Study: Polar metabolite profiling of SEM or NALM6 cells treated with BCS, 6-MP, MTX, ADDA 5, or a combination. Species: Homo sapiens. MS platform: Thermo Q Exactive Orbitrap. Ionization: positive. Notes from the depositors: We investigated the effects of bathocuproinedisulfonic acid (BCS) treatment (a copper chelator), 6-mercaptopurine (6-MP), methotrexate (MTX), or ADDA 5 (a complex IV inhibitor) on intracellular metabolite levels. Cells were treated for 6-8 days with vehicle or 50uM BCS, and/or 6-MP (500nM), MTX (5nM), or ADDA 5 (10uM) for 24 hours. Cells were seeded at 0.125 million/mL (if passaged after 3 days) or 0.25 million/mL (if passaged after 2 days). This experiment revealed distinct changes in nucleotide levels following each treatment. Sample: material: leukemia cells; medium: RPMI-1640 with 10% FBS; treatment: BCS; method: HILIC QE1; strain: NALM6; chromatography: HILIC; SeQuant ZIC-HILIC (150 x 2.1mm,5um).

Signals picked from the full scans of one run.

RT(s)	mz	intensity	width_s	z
453	335.037	2.5e5	18	-
453	240.107	2.5e5	18	-
453	204.063	2.4e5	10	-
453	352.123	2.4e5	19	-
453	121.039	2.4e5	18	-
453	159.051	2.3e5	19	-
453	395.015	2.3e5	18	-
453	322.112	2.2e5	24	-
453	344.058	2.2e5	21	-
453	272.076	2.1e5	13	-
453	581.993	2.1e5	8	-
453	396.113	2.0e5	18	-
453	270.148	2.0e5	18	-
453	344.041	1.8e5	10	-
453	141.029	1.8e5	8	-
453	280.102	1.8e5	23	-
453	190.130	1.8e5	13	-
453	147.091	1.6e5	18	-
453	314.098	1.6e5	21	-
453	347.060	1.5e5	16	-
453	315.068	1.4e5	21	-
453	267.083	1.4e5	23	-
453	312.126	1.3e5	11	-
453	87.055	1.3e5	16	-
453	168.069	1.3e5	26	-
453	415.098	1.3e5	18	-
453	144.029	1.2e5	16	-
453	244.093	1.2e5	16	-
453	454.119	1.2e5	15	-
455	345.092	1.1e5	16	-
458	189.196	5.1e5	19	-
458	113.034	4.0e5	21	-
458	355.067	3.5e5	34	-
458	435.219	3.2e5	23	-
458	722.509	3.1e5	13	-
458	433.108	3.1e5	18	-
458	228.110	2.4e5	11	-
458	178.122	2.2e5	19	-
458	269.106	2.2e5	18	-
458	329.145	1.8e5	21	-
458	223.092	1.8e5	21	-
458	123.988	1.8e5	15	-
458	277.066	1.5e5	19	-
458	370.052	1.4e5	13	-
458	519.259	1.4e5	19	-
458	169.097	1.0e5	29	-
460	249.119	1.5e5	10	-
460	167.154	1.2e5	26	-
460	352.320	1.2e5	23	-
460	90.091	7.7e4	15	-
461	211.019	8.8e4	10	-
461	112.075	8.1e4	15	-
463	243.097	4.1e5	15	-
463	706.009	3.3e5	19	1
463	73.789	1.3e5	19	-
463	332.561	1.2e5	11	-
463	202.180	1.0e5	19	-
463	179.081	9.9e4	21	-
463	290.240	9.5e4	32	-
463	239.148	9.1e4	18	-
465	147.068	4.3e5	10	-
465	419.081	3.5e5	13	-
465	337.135	3.1e5	11	-
465	686.097	2.8e5	16	-
465	374.130	2.6e5	11	-
465	73.790	1.9e5	18	-
465	542.067	1.7e5	10	-
465	344.097	1.1e5	13	-
465	222.060	1.0e5	23	-
465	350.157	1.0e5	18	-
465	170.081	9.7e4	13	-
465	190.107	9.6e4	11	-
465	428.036	9.6e4	11	-
465	663.452	9.3e4	16	-
465	115.123	9.2e4	11	-
465	445.177	8.7e4	13	-
465	139.086	8.5e4	8	-
465	197.092	8.5e4	16	-
465	160.096	8.4e4	15	-
465	359.371	8.2e4	16	-
466	124.083	6.7e5	15	-
466	124.080	3.8e5	6	-
468	191.040	3.0e5	11	-
468	130.056	2.4e5	23	-
468	433.331	8.9e4	18	-
469	151.047	3.0e5	16	-
469	195.122	1.7e5	35	-
469	124.058	1.3e5	27	-
469	176.139	7.7e4	11	-
471	147.123	3.1e5	19	-
471	251.185	1.3e5	24	-
471	72.044	7.7e4	13	-
473	110.027	6.8e5	23	-
473	130.042	3.9e5	14	-
473	169.985	3.0e5	13	-
473	293.145	1.9e5	10	-
473	207.097	1.8e5	31	-
473	437.092	1.7e5	24	-
473	135.080	1.5e5	39	-
473	237.163	1.5e5	29	-
473	184.180	1.2e5	26	-
473	789.129	1.0e5	8	-
473	171.040	1.0e5	16	-
474	130.045	7.4e5	14	-
474	130.055	5.8e5	24	-
474	130.044	5.6e5	16	-
474	167.048	5.4e5	13	-
474	201.050	4.1e5	21	-
474	219.061	3.6e5	18	-
474	522.120	3.1e5	6	-
474	130.010	2.0e5	21	-
474	582.988	1.8e5	18	-
474	172.141	1.6e5	15	-
474	130.059	1.6e5	18	-
474	182.045	1.3e5	10	-
474	138.091	1.3e5	24	-
474	199.144	1.1e5	15	-
474	152.070	1.0e5	18	-
474	393.290	1.0e5	16	-
474	734.568	7.5e4	10	-
476	148.004	7.2e5	18	-
476	147.081	7.2e5	23	-
476	523.047	3.5e5	11	-
476	108.011	3.0e5	14	-
476	158.096	2.3e5	76	-
476	773.075	2.0e5	8	-
476	130.089	1.9e5	40	-
476	143.048	1.8e5	19	-
476	174.087	1.8e5	13	-
476	221.003	1.7e5	6	-
476	131.085	1.3e5	24	-
476	130.040	1.1e5	18	-
476	117.066	9.9e4	16	-
476	127.019	9.6e4	10	-
476	176.066	8.7e4	8	-
476	548.228	8.2e4	19	-
477	130.054	4.8e5	19	-
477	131.047	3.9e5	23	-
477	147.085	3.7e5	14	-
477	398.032	3.6e5	11	-
477	147.087	3.0e5	16	-
477	473.119	2.4e5	13	-
477	127.021	2.4e5	8	-
477	143.056	2.3e5	8	-
477	183.040	2.3e5	27	-
477	501.065	2.2e5	6	-
477	147.091	1.9e5	8	-
477	130.058	1.6e5	21	-
477	174.127	1.4e5	37	-
477	274.055	1.0e5	21	-
477	168.011	8.8e4	11	-
477	215.102	8.3e4	21	-
477	139.119	7.3e4	16	-
477	232.100	7.3e4	16	-
477	154.061	7.0e4	16	-
479	348.139	2.1e5	21	-
479	476.070	2.1e5	8	-
479	99.055	1.7e5	58	-
481	124.050	1.9e5	71	-
481	332.097	1.6e5	14	-
481	379.087	1.4e5	39	-
481	420.318	9.9e4	21	-
482	209.076	6.2e5	19	-
482	147.065	3.0e5	13	-
482	236.076	2.5e5	22	-
482	335.081	2.4e5	21	-
482	463.118	2.2e5	13	-
482	143.056	2.0e5	10	-
482	113.023	1.8e5	37	-
482	403.098	1.8e5	55	-
482	163.097	1.5e5	10	-
482	456.058	1.4e5	29	-
482	301.114	1.3e5	8	-
482	163.071	1.3e5	27	-
482	400.072	1.2e5	14	-
482	243.061	1.2e5	27	-
482	99.068	1.1e5	16	-
482	335.108	9.5e4	19	-
484	405.113	2.0e5	19	-
484	344.072	1.8e5	22	-
484	365.082	8.5e4	10	-
485	147.071	7.5e5	5	-
485	378.083	7.2e5	14	-
485	361.182	4.0e5	22	-
485	267.061	2.6e5	19	-
485	288.071	1.3e5	13	-
485	106.086	1.3e5	11	-
485	379.136	1.2e5	11	-
485	145.060	9.4e4	26	-
487	72.068	4.8e5	14	-
487	179.092	3.2e5	37	-
487	384.077	3.2e5	14	-
487	196.119	2.0e5	76	-
487	137.082	1.4e5	34	-
489	141.018	8.1e5	18	-
489	202.071	8.0e5	21	-
489	373.037	7.8e5	14	-
489	206.066	7.5e5	13	-
489	360.060	5.8e5	14	-
489	194.066	5.7e5	22	-
489	230.065	5.6e5	19	-
489	351.043	4.2e5	13	-
489	88.039	3.9e5	11	-
489	248.076	3.8e5	16	-
489	190.071	3.4e5	16	-
489	382.042	3.4e5	13	-
489	234.060	3.4e5	32	-
489	232.042	3.4e5	11	-
489	95.013	3.4e5	14	-
489	112.050	3.4e5	26	-
489	129.018	3.4e5	18	-
489	210.060	3.3e5	16	-
489	394.078	3.3e5	18	-
489	353.071	3.3e5	10	-
489	370.097	3.2e5	14	-
489	483.108	3.1e5	16	-
489	386.092	2.9e5	18	-
489	272.087	2.6e5	11	-
489	363.114	2.4e5	14	-
489	365.105	2.1e5	14	-
489	337.030	2.1e5	10	-
489	176.055	2.1e5	27	-
489	389.011	2.1e5	14	-
489	352.087	1.9e5	18	-
489	199.021	1.9e5	13	-
489	377.087	1.8e5	22	-
489	209.055	1.7e5	8	-
489	319.063	1.6e5	14	-
489	237.006	1.6e5	13	-
489	230.027	1.5e5	10	-
489	287.087	1.5e5	18	-
489	208.045	1.4e5	14	-
489	312.092	1.4e5	8	-
489	391.047	1.4e5	13	-
489	375.051	1.3e5	24	-
489	326.107	1.3e5	6	-
489	111.007	1.2e5	10	-
489	333.044	1.2e5	10	-
489	100.039	1.1e5	27	-
489	190.034	1.0e5	13	-
489	252.071	1.0e5	19	-
489	255.059	8.7e4	14	-
489	317.097	8.4e4	21	-
489	292.065	7.6e4	13	-
490	322.076	8.1e5	13	-
490	166.071	6.7e5	14	-
490	144.982	6.7e5	19	-
490	174.039	6.3e5	18	-
490	291.082	6.1e5	13	-
490	215.066	5.8e5	13	-
490	303.082	4.7e5	10	-
490	537.041	4.6e5	16	-
490	192.086	4.4e5	13	-
490	339.103	4.3e5	10	-
490	227.066	4.2e5	10	-
490	260.076	3.8e5	13	-
490	393.102	3.8e5	8	-
490	493.110	3.7e5	10	-
490	364.123	3.6e5	14	-
490	381.113	3.5e5	14	-
490	361.085	3.3e5	6	-
490	197.055	3.3e5	11	-
490	164.055	3.1e5	14	-
490	626.978	2.7e5	13	-
490	308.097	2.6e5	14	-
490	259.092	2.5e5	30	-
490	340.087	2.4e5	11	-
490	74.023	2.3e5	8	-
490	188.055	2.3e5	14	-
490	238.092	2.3e5	14	-
490	224.076	2.2e5	22	-
490	316.065	2.1e5	14	-
490	216.050	2.1e5	27	-
490	320.108	2.0e5	16	-
490	323.108	2.0e5	16	-
490	517.129	2.0e5	16	-
490	344.058	1.9e5	14	-
490	434.092	1.8e5	22	-
490	181.990	1.7e5	53	-
490	134.057	1.7e5	8	-
490	311.050	1.7e5	13	-
490	361.123	1.6e5	42	-
490	375.040	1.6e5	16	-
490	261.108	1.6e5	21	-
490	313.011	1.6e5	13	-
490	350.107	1.5e5	18	-
490	380.118	1.4e5	13	-
490	264.084	1.3e5	10	-
490	200.055	1.3e5	35	-
490	199.071	1.2e5	13	-
490	393.081	1.2e5	13	-
490	334.124	1.2e5	21	-
490	377.118	1.2e5	18	-
490	334.075	1.1e5	8	-
490	208.081	1.1e5	22	-
490	342.102	1.1e5	10	-
490	346.113	1.0e5	19	-
490	186.039	9.8e4	22	-
490	272.076	9.5e4	11	-
492	252.107	5.5e5	13	-
492	178.071	4.4e5	13	-
492	290.098	4.2e5	14	-
492	508.110	3.4e5	11	-
492	175.071	2.7e5	16	-
492	146.980	2.7e5	22	-
492	229.081	2.2e5	42	-
492	235.092	2.2e5	14	-
492	547.151	2.1e5	14	-
492	285.070	2.0e5	14	-
492	152.016	1.7e5	26	-
492	289.102	1.5e5	11	-
492	344.097	1.5e5	21	-
492	391.017	1.2e5	13	-
492	227.102	1.0e5	8	-
492	363.103	9.4e4	13	-
493	124.096	1.4e5	26	-
497	124.093	5.8e5	14	-
497	111.066	5.0e5	10	-
497	124.124	3.5e5	18	-
497	172.060	3.3e5	32	-
497	249.071	2.5e5	16	-
497	231.061	2.1e5	19	-
497	167.092	2.0e5	6	-
497	169.097	1.5e5	24	-
497	172.141	9.4e4	14	-
498	131.034	7.9e5	10	-
498	136.064	7.5e5	10	-
498	222.029	5.0e5	13	-
498	85.028	4.2e5	21	-
498	130.045	4.0e5	18	-
498	389.120	2.9e5	14	-
498	232.092	2.1e5	16	-
498	180.050	1.6e5	13	-
498	80.049	1.4e5	11	-
498	136.112	1.4e5	64	-
498	602.025	1.4e5	8	-
498	87.044	1.1e5	19	-
500	148.012	5.8e5	10	-
500	664.116	1.6e5	10	-
500	178.122	1.2e5	10	-
501	302.097	5.5e5	16	-
501	148.049	5.4e5	11	-
501	257.076	5.2e5	29	-
501	184.006	4.7e5	16	-
501	148.073	4.3e5	10	-
501	184.056	4.0e5	10	-
501	156.042	3.7e5	22	-
501	184.090	3.2e5	8	-
501	351.033	3.1e5	10	-
501	384.114	2.1e5	16	-
501	86.096	2.0e5	27	-
501	148.045	1.5e5	14	-
501	192.069	1.3e5	30	-
501	112.075	1.0e5	14	-
501	307.113	1.0e5	10	-
501	113.034	1.0e5	21	-
503	241.081	4.9e5	14	-
503	391.097	3.3e5	14	-
503	399.129	2.5e5	10	-
503	148.047	1.2e5	14	-
505	124.082	8.0e5	10	-
505	238.044	5.5e5	11	-
505	192.024	1.5e5	13	-
505	157.133	1.0e5	11	-
505	115.123	9.8e4	13	-
506	298.096	6.2e5	22	-
506	110.057	6.0e5	13	-
506	96.044	5.1e5	21	-
506	198.051	3.8e5	13	-
506	338.119	3.8e5	18	-
506	88.039	3.5e5	13	-
506	150.076	3.4e5	10	-
506	345.105	3.0e5	14	-
506	295.113	2.6e5	29	-
506	242.126	2.3e5	14	-
506	124.094	1.6e5	24	-
506	240.107	1.6e5	21	-
506	370.167	1.4e5	40	-
506	217.082	1.2e5	11	-
506	426.124	1.1e5	8	-
506	272.076	8.0e4	14	-
506	143.033	7.9e4	16	-
508	120.102	4.3e5	8	-
508	710.116	3.4e5	11	-
508	143.056	2.8e5	16	-
508	280.102	2.7e5	27	-
508	155.045	2.5e5	102	-
508	102.091	2.0e5	18	-
508	99.055	1.7e5	42	-
508	117.066	1.5e5	14	-
508	137.082	1.3e5	34	-
508	149.082	1.3e5	11	-
508	184.046	1.2e5	18	-
508	72.081	1.1e5	35	-
508	135.101	1.1e5	11	-
508	200.184	1.1e5	29	-
509	100.063	8.4e5	14	-
511	134.044	7.9e5	16	-
511	691.138	2.8e5	14	-
511	244.081	1.8e5	51	-
